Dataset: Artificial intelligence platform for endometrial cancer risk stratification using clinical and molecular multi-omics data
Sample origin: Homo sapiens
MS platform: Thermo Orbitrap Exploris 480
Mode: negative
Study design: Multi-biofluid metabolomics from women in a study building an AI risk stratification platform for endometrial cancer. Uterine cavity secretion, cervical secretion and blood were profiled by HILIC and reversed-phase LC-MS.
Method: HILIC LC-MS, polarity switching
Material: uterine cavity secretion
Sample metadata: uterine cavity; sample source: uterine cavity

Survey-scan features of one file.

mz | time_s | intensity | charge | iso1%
273.171 | 46 | 5.9e6 | - | -
429.301 | 46 | 5.9e6 | - | -
129.092 | 46 | 5.9e6 | - | -
547.437 | 46 | 5.8e6 | - | -
631.241 | 46 | 5.4e6 | - | -
327.181 | 46 | 5.4e6 | - | -
774.542 | 46 | 4.8e6 | 1 | 40
464.278 | 46 | 4.8e6 | - | -
209.155 | 46 | 4.5e6 | - | -
451.343 | 46 | 4.5e6 | - | -
816.576 | 47 | 4.1e7 | - | -
840.575 | 47 | 3.9e7 | 1 | 54
742.539 | 47 | 2.3e7 | - | -
766.539 | 47 | 2.2e7 | 1 | 50
864.575 | 47 | 1.7e7 | - | -
818.592 | 47 | 1.5e7 | - | -
834.529 | 47 | 1.5e7 | 1 | 52
844.606 | 47 | 1.2e7 | - | -
764.523 | 47 | 1.2e7 | 1 | 58
762.507 | 47 | 1.1e7 | - | -
810.529 | 47 | 1.0e7 | 1 | 62
790.535 | 47 | 9.9e6 | - | -
792.554 | 47 | 6.0e6 | - | -
128.072 | 47 | 4.2e6 | - | -
309.255 | 48 | 1.0e7 | - | -
369.276 | 48 | 7.2e6 | - | -
89.024 | 48 | 6.6e6 | - | -
343.995 | 48 | 4.3e6 | - | -
78.919 | 49 | 1.8e8 | - | -
304.236 | 49 | 4.4e6 | - | -
80.917 | 50 | 1.8e8 | - | -
72.993 | 50 | 1.5e7 | 1 | 3
140.986 | 51 | 1.7e7 | - | -
332.728 | 51 | 1.0e7 | - | -
194.013 | 53 | 5.6e7 | 1 | 5
281.101 | 53 | 6.4e6 | 1 | 12
370.278 | 55 | 3.0e7 | 1 | 24
164.035 | 55 | 7.9e6 | 1 | 10
150.023 | 56 | 7.5e6 | 1 | 10
342.247 | 56 | 3.4e7 | 1 | 21
178.054 | 56 | 8.1e6 | 1 | 9
273.171 | 56 | 4.4e6 | - | -
243.044 | 57 | 8.8e6 | 1 | 11
115.040 | 58 | 1.9e8 | 1 | 6
143.108 | 58 | 1.3e7 | 1 | 9
273.034 | 58 | 9.2e6 | 1 | 19
89.024 | 58 | 8.9e6 | - | -
451.283 | 58 | 6.6e6 | 1 | 28
449.268 | 58 | 6.5e6 | 1 | 24
557.457 | 59 | 7.3e6 | 1 | 39
423.252 | 59 | 4.6e6 | - | -
311.223 | 60 | 4.8e6 | 1 | 21
385.289 | 60 | 9.7e6 | 1 | 22
141.017 | 62 | 5.9e6 | - | -
429.301 | 62 | 5.7e6 | 1 | 28
79.957 | 66 | 6.2e6 | - | -
445.332 | 67 | 7.8e6 | - | -
121.029 | 68 | 9.3e6 | - | -
163.018 | 68 | 1.1e8 | 1 | 5
116.929 | 68 | 2.7e7 | - | -
79.957 | 68 | 7.7e6 | - | -
80.965 | 69 | 1.1e7 | - | -
349.026 | 69 | 5.0e6 | 1 | 11
136.007 | 69 | 1.0e8 | 1 | 3
357.258 | 69 | 5.0e6 | 1 | 23
300.039 | 70 | 6.6e6 | - | -
71.014 | 70 | 4.6e6 | 1 | 7
80.965 | 71 | 9.6e6 | - | -
111.020 | 72 | 2.4e7 | 1 | 5
101.024 | 72 | 2.1e7 | - | -
115.076 | 72 | 1.3e7 | 1 | 7
273.171 | 72 | 4.6e6 | 1 | 16
273.034 | 80 | 7.3e6 | - | -
129.019 | 80 | 4.6e6 | - | -
122.976 | 86 | 2.1e7 | 1 | 3
103.004 | 86 | 5.7e6 | - | -
75.009 | 87 | 1.3e7 | - | -
87.009 | 87 | 9.1e6 | - | -
149.061 | 87 | 5.3e6 | - | -
183.030 | 88 | 6.2e7 | 1 | 9
99.009 | 88 | 1.2e7 | 1 | 4
139.040 | 88 | 8.8e6 | 1 | 8
121.029 | 88 | 6.4e7 | 1 | 8
119.976 | 89 | 3.1e7 | - | -
595.494 | 89 | 4.9e6 | - | -
122.976 | 90 | 2.3e7 | - | -
89.024 | 90 | 1.2e7 | - | -
170.997 | 90 | 9.7e6 | - | -
101.061 | 90 | 7.9e6 | 1 | 7
87.009 | 91 | 1.2e7 | - | -
593.479 | 91 | 6.0e6 | 1 | 44
748.529 | 91 | 5.4e6 | 1 | 45
746.514 | 92 | 4.9e6 | 1 | 44
165.056 | 93 | 2.5e7 | - | -
122.976 | 94 | 2.3e7 | - | -
94.981 | 94 | 8.2e6 | - | -
113.024 | 94 | 5.7e6 | - | -
87.009 | 95 | 3.5e7 | - | -
868.608 | 95 | 4.2e6 | 1 | 54
87.009 | 97 | 7.0e7 | - | -
